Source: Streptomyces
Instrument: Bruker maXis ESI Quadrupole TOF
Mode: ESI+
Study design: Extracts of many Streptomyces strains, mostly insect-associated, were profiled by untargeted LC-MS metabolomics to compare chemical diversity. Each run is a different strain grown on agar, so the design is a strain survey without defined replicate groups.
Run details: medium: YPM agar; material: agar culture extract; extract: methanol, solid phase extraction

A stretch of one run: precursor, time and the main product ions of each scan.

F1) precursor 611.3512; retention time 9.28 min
299.1612:100; 317.1718:56; 300.1640:17; 318.1756:7; 261.1101:4; 319.1750:4

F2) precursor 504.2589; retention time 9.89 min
504.2625:100; 486.2503:17; 487.2527:7; 488.2950:4; 424.2521:2

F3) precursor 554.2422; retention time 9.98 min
554.2446:100; 536.2341:11; 537.2392:5; 484.2467:4; 518.2243:4; 148.0064:3; 414.2702:3; 500.2101:3; 502.2573:3

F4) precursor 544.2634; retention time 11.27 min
544.2660:100; 200.9527:5

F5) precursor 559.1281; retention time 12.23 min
559.1297:100; 281.0502:7; 223.0633:6; 207.0334:6; 266.9991:6; 356.0691:6; 355.0689:6; 268.9962:5; 357.0668:5; 267.9986:4; 282.0520:4; 283.0480:4; 224.0637:3; 225.0612:3; 208.0335:3; 209.0305:2; 358.0674:2; 191.0026:1; 359.0642:1; 284.0498:1; 226.0611:1; 269.9948:1; 343.0142:1; 270.9930:1; 287.0071:1; 227.0410:1; 301.0618:1; 210.0307:1; 299.0640:1; 342.0166:1; 285.0083:1; 341.0202:1; 265.0194:1; 288.0103:1; 285.0434:1

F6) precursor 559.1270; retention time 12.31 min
559.1294:100; 207.0333:9; 356.0701:8; 223.0645:8; 266.9984:7; 282.0514:7; 357.0677:7; 268.9965:6; 224.0623:6; 281.0506:5; 267.9996:4; 283.0506:4; 209.0292:4; 216.9402:3; 355.0698:3; 225.0423:3; 285.0107:3; 357.1451:3

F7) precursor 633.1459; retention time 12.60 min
633.1491:100; 355.0692:8; 266.9991:6; 356.0699:6; 357.0671:5; 223.0642:5; 281.0510:5; 341.0170:3; 267.9991:3; 207.0331:3; 268.9966:3; 282.0514:2; 342.0177:2; 283.0489:2; 343.0148:2; 224.0646:1; 358.0679:1; 208.0336:1; 225.0616:1; 359.0648:1; 285.0099:1; 209.0309:1; 299.0627:1; 344.0156:1; 147.0679:1; 286.0093:1; 284.0485:1

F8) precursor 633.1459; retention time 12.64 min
633.1488:100; 355.0690:9; 266.9989:8; 356.0700:8; 357.0672:6; 281.0508:6; 223.0639:6; 207.0326:4; 268.9965:4; 341.0168:4; 267.9993:3; 282.0513:3; 342.0173:3; 358.0676:2; 283.0493:2; 343.0149:2; 224.0648:2; 208.0335:1; 225.0617:1; 225.0423:1; 285.0094:1; 209.0303:1; 297.0808:1; 149.0474:1; 287.0057:1; 359.0670:1; 371.0995:1; 147.0672:1; 299.0642:1; 191.0026:1; 373.1001:1; 359.0258:1; 429.0875:1; 431.0855:1; 360.0258:1; 265.0200:1

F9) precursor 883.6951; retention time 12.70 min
883.7001:100; 881.7070:31; 200.9524:8; 226.9501:5

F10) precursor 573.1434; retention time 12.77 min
573.1452:100; 281.0507:15; 237.0795:13; 282.0518:8; 283.0506:6; 238.0804:6; 355.0684:5; 357.0660:5; 356.0694:5; 266.9994:5; 239.0779:5; 223.0637:5; 299.0613:4; 207.0323:4; 268.9975:4; 267.9994:3; 208.0337:3; 300.0641:3; 285.0096:2; 342.0181:2; 225.0609:2; 328.9626:2; 224.0652:2; 341.0164:2; 147.0685:2; 301.0604:2; 240.0776:2; 209.0316:2; 284.0479:2; 343.0166:2; 358.0690:2; 359.0242:2; 207.0685:2; 149.0464:1; 312.0978:1; 416.0388:1

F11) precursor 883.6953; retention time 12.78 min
883.7004:100; 881.7053:41; 200.9527:5

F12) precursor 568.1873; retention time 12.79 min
281.0509:100; 237.0796:96; 355.0692:61; 266.9991:51; 223.0641:25; 282.0513:25; 207.0333:25; 356.0699:21; 341.0172:15; 283.0483:15; 238.0808:14; 147.0672:13; 299.0624:12; 357.0680:11; 267.9992:11; 326.9654:11; 268.9963:9; 239.0763:8; 415.0358:8; 342.0176:7; 285.0088:7; 207.0695:6; 221.0848:6; 225.0437:5; 208.0340:5; 224.0640:5; 163.0629:4; 300.0613:4; 265.0207:3; 371.1017:3; 343.0161:3; 327.9647:3; 311.0984:3; 358.0670:3; 286.0085:3; 149.0468:2

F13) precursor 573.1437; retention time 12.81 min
573.1453:100; 237.0797:18; 281.0508:16; 283.0492:9; 282.0515:9; 356.0702:7; 266.9998:7; 239.0770:7; 238.0811:6; 355.0697:6; 357.0669:6; 268.9960:5; 223.0639:4; 207.0334:4; 267.9995:4; 147.0685:3; 343.0157:2; 300.0616:2; 327.9647:2; 208.0341:2; 299.0607:2; 358.0671:2; 224.0640:2; 225.0612:2; 341.0162:2; 342.0182:2; 285.0087:2; 240.0795:2; 417.0319:2; 284.0480:2; 328.9630:2; 149.0659:2; 265.0186:2; 207.0693:1; 209.0309:1; 163.0624:1

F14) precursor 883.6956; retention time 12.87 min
883.7011:100; 881.7040:35; 301.2077:6; 411.1857:6; 200.9516:5; 226.9507:3

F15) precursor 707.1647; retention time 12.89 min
707.1680:100; 355.0695:10; 356.0698:7; 341.0175:6; 281.0509:5; 266.9992:4; 357.0676:4; 342.0179:4; 223.0643:3; 282.0517:3; 343.0156:2; 207.0330:2; 267.9996:2; 268.9970:1; 283.0489:1; 358.0680:1; 224.0646:1; 430.0883:1; 359.0277:1; 208.0345:1; 429.0876:1; 147.0682:1; 225.0615:1; 431.0863:1; 285.0096:1; 344.0154:1; 299.0615:1; 225.0439:1; 371.0995:1; 361.0255:1

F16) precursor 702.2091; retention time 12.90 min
355.0699:100; 341.0178:56; 281.0514:52; 266.9994:38; 223.0643:31; 356.0703:26; 342.0179:16; 207.0334:16; 357.0675:14; 429.0880:12; 282.0513:10; 343.0153:9; 268.0000:7; 371.1004:7; 359.0280:7; 299.0612:6; 147.0682:5; 430.0884:5; 224.0649:5; 283.0489:5; 285.0102:4; 297.0826:4; 268.9973:4; 149.0471:3; 208.0338:3; 221.0847:3; 225.0446:3; 358.0678:3; 431.0865:3; 225.0619:3; 360.0280:2; 372.1014:2; 209.0305:2; 415.0351:2; 324.9860:2; 344.0153:1

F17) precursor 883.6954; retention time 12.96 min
883.7007:100; 881.7050:33; 226.9524:4; 158.9652:3; 649.2051:3; 200.9535:2

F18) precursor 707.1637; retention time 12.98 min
707.1674:100; 355.0696:13; 356.0694:13; 341.0178:10; 281.0517:10; 357.0681:9; 266.9989:7; 223.0639:7; 342.0182:6; 207.0330:5; 343.0151:4; 283.0485:4; 282.0520:4; 267.9996:3; 268.9961:3; 430.0867:3; 429.0860:2; 224.0647:2; 358.0670:2; 359.0265:2; 225.0609:2; 431.0847:2; 225.0480:2; 344.0147:2; 147.0686:2; 149.0468:2; 269.9950:1; 285.0102:1; 360.0268:1; 361.0237:1; 371.1001:1; 299.0610:1; 208.0350:1; 209.0305:1; 226.9511:1; 148.0672:1

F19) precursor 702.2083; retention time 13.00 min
355.0692:100; 341.0166:59; 281.0502:58; 266.9991:52; 207.0332:33; 356.0706:31; 223.0639:29; 342.0185:19; 429.0874:17; 357.0670:17; 343.0153:15; 147.0687:12; 221.0855:10; 282.0513:9; 226.9508:9; 430.0876:9; 359.0276:9; 371.1001:8; 268.9962:8; 297.0848:7; 283.0475:7; 281.0827:7; 285.0091:7; 299.0609:7; 225.0446:6; 358.0647:6; 324.9860:5; 360.0303:5; 268.0016:5; 224.0641:4

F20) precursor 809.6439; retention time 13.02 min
200.9534:100; 445.3324:85; 336.9242:82

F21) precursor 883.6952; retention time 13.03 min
883.7003:100; 881.7032:46; 881.6190:7; 200.9530:4; 226.9533:3; 336.9232:3; 783.6915:3

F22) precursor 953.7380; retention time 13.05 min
953.7441:100; 297.2973:6; 226.9529:5; 311.3114:3; 200.9545:3; 179.0025:2; 530.4290:2; 413.2656:2; 158.9672:2; 329.3265:2; 697.6111:2

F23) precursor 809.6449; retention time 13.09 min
413.2652:100; 414.2685:78; 415.2705:25; 200.9538:21; 226.9494:15; 698.6190:14; 301.1409:12; 770.6732:10; 769.6797:9; 416.2746:8; 697.6110:8

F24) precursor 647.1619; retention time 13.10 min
647.1652:100; 355.0694:10; 237.0799:8; 357.0671:7; 356.0698:6; 266.9991:6; 281.0513:6; 341.0177:3; 282.0520:3; 238.0804:3; 267.9997:3; 268.9975:2; 283.0488:2; 239.0774:2; 223.0643:2; 342.0181:2; 343.0153:2; 207.0334:2; 358.0676:2; 221.0852:1; 285.0097:1; 208.0337:1; 299.0617:1; 147.0679:1; 359.0669:1; 301.0593:1; 269.9966:1; 224.0655:1; 400.9815:1; 441.2906:1; 371.1013:1; 240.0774:1; 225.0628:1

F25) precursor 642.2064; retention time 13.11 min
355.0695:100; 237.0799:54; 266.9991:43; 281.0513:40; 341.0173:29; 356.0702:23; 223.0642:13; 357.0675:13; 207.0331:11; 282.0520:10; 238.0806:10; 267.9993:9; 342.0178:7; 221.0849:6; 285.0097:6; 268.9967:6; 299.0617:5; 283.0488:5; 429.0872:5; 147.0680:5; 343.0150:5; 239.0773:5; 207.0690:3; 371.1001:3; 359.0279:3; 358.0678:3; 400.9842:3; 224.0649:2; 297.0821:2; 311.0977:2; 208.0336:2; 163.0624:2; 225.0441:2; 415.0362:2; 265.0201:2; 149.0472:2

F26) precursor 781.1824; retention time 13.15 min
781.1868:100; 355.0694:16; 281.0511:8; 341.0175:7; 356.0699:7; 266.9989:5; 357.0672:5; 223.0640:4; 342.0175:3; 282.0514:3; 343.0153:3; 207.0333:2; 267.9992:2; 283.0491:2; 371.1008:2; 429.0879:2; 358.0675:1; 147.0680:1; 268.9968:1; 430.0887:1; 431.0854:1; 299.0622:1; 359.0286:1; 224.0647:1; 372.1015:1; 221.0856:1; 415.0355:1; 285.0093:1; 149.0473:1; 297.0821:1; 344.0149:1; 373.0985:1; 208.0343:1; 284.0485:1

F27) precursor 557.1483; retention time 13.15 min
557.1511:100; 216.9421:13; 207.0334:12; 281.0525:12; 282.0514:11; 266.9990:9; 355.0676:9; 223.0652:9; 221.0852:8; 267.9997:7; 357.0667:6; 356.0718:6; 268.9960:6; 148.9568:6; 283.0502:5; 209.0293:5; 208.0333:5; 343.0149:4; 222.0847:4; 200.9519:4; 225.0617:4; 224.0642:4; 174.9556:4; 358.0656:3; 555.4188:3; 225.0449:3; 226.9516:2; 242.9429:2; 342.0176:2; 341.0161:2

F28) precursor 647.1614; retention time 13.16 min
647.1643:100; 237.0794:12; 355.0692:11; 356.0690:9; 266.9992:9; 281.0511:7; 357.0676:7; 238.0795:6; 283.0483:5; 268.9961:5; 342.0189:4; 267.9994:4; 282.0517:4; 341.0176:4; 441.2924:4; 343.0181:3; 223.0635:3; 207.0334:3; 239.0772:3; 286.0083:2; 200.9531:2; 174.9551:2; 310.9262:2; 371.1004:2; 358.0648:1; 285.0072:1; 147.0668:1; 344.0150:1; 442.2943:1; 359.0650:1; 208.0332:1; 347.1768:1; 429.0898:1; 242.9389:1; 221.0845:1; 311.0972:1

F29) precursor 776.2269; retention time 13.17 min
355.0694:100; 341.0175:46; 281.0509:43; 266.9991:30; 356.0701:26; 223.0644:19; 429.0873:16; 357.0673:15; 342.0180:12; 282.0513:11; 207.0331:10; 371.1006:8; 343.0145:7; 299.0615:6; 147.0678:5; 359.0280:5; 283.0492:5; 415.0355:4; 267.9990:4; 285.0090:4; 430.0883:4; 268.9960:4; 224.0653:4; 221.0851:3; 372.1008:3; 297.0817:3; 358.0678:3; 149.0472:3; 431.0860:3; 225.0434:2; 416.0352:2; 208.0343:2; 373.0965:2; 225.0618:2; 326.9657:2; 344.0153:1

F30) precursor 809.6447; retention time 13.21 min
698.6155:100; 226.9503:99; 158.9667:90; 445.3360:85; 771.6740:85; 200.9515:81; 770.6722:79; 446.3370:70

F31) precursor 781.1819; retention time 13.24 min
781.1859:100; 355.0697:26; 356.0698:15; 266.9992:14; 281.0503:14; 341.0170:12; 357.0681:11; 342.0170:10; 223.0647:7; 282.0534:7; 283.0482:6; 429.0875:6; 371.0997:4; 268.0000:3; 430.0879:3; 207.0338:3; 343.0156:3; 358.0668:3; 372.1014:3; 344.0145:3; 415.0374:3; 359.0272:2; 297.0820:2; 224.0644:2; 268.9966:2; 221.0878:2; 416.0370:2; 225.0615:2; 299.0611:2; 147.0674:2; 200.9543:2; 149.0462:2; 285.0087:2; 431.0872:1; 373.1010:1; 179.0011:1

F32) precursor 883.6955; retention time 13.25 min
883.7000:100; 881.7036:47; 200.9539:5; 226.9531:5; 772.6736:4; 783.6833:3; 216.9423:3; 158.9652:2; 174.9554:2

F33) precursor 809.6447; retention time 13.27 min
200.9535:100; 226.9506:98; 769.6711:52; 771.6714:50; 699.6152:44; 193.0533:40; 445.3349:39; 446.3387:39

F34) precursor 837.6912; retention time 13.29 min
837.6951:100; 784.6901:13; 783.6863:11; 785.6893:8; 786.6881:5; 329.2403:3; 226.9499:2; 355.0667:1; 787.6915:1; 158.9660:1; 400.9803:1

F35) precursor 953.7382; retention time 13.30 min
953.7443:100; 297.2981:5; 200.9534:4; 439.2161:4; 329.2448:3; 311.3096:3; 530.4273:3; 226.9526:3; 445.3347:2; 179.0018:2; 549.1885:2; 601.4764:2; 158.9672:2

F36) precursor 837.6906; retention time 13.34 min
837.6959:100; 783.6887:14; 784.6911:12; 785.6917:9; 329.2419:4; 786.6924:3; 226.9517:3; 355.0685:2; 216.9420:2; 190.9447:2; 357.0664:2; 341.0173:1; 787.6846:1; 429.0854:1; 488.8914:1; 266.9991:1

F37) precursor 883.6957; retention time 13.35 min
883.7000:100; 881.7040:50; 439.2177:4; 226.9520:3; 200.9538:3; 267.1086:3; 601.5198:3; 329.2428:2; 772.6696:2; 478.8785:2

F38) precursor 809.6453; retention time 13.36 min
200.9529:100; 769.6713:85; 194.0546:78; 445.3337:57; 158.9651:56; 698.6149:52; 770.6745:45; 329.2413:44

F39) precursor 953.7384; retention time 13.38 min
953.7440:100; 200.9531:4; 226.9515:3; 297.2954:3; 949.8253:3; 529.4261:2; 546.8632:2; 179.0006:2

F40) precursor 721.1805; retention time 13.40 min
721.1833:100; 355.0691:12; 237.0797:12; 341.0173:10; 356.0698:7; 281.0509:7; 342.0178:6; 357.0674:6; 266.9989:6; 343.0154:4; 238.0804:3; 267.9991:3; 282.0516:3; 268.9958:2; 429.0870:2; 239.0774:2; 207.0330:2; 147.0676:2; 223.0641:2; 430.0891:2; 283.0490:2; 431.0862:1; 358.0687:1; 371.1006:1; 344.0158:1; 359.0284:1; 285.0095:1; 221.0859:1; 361.0255:1; 208.0336:1; 207.0689:1; 345.0125:1; 209.0307:1; 359.0647:1; 299.0612:1; 224.0644:1
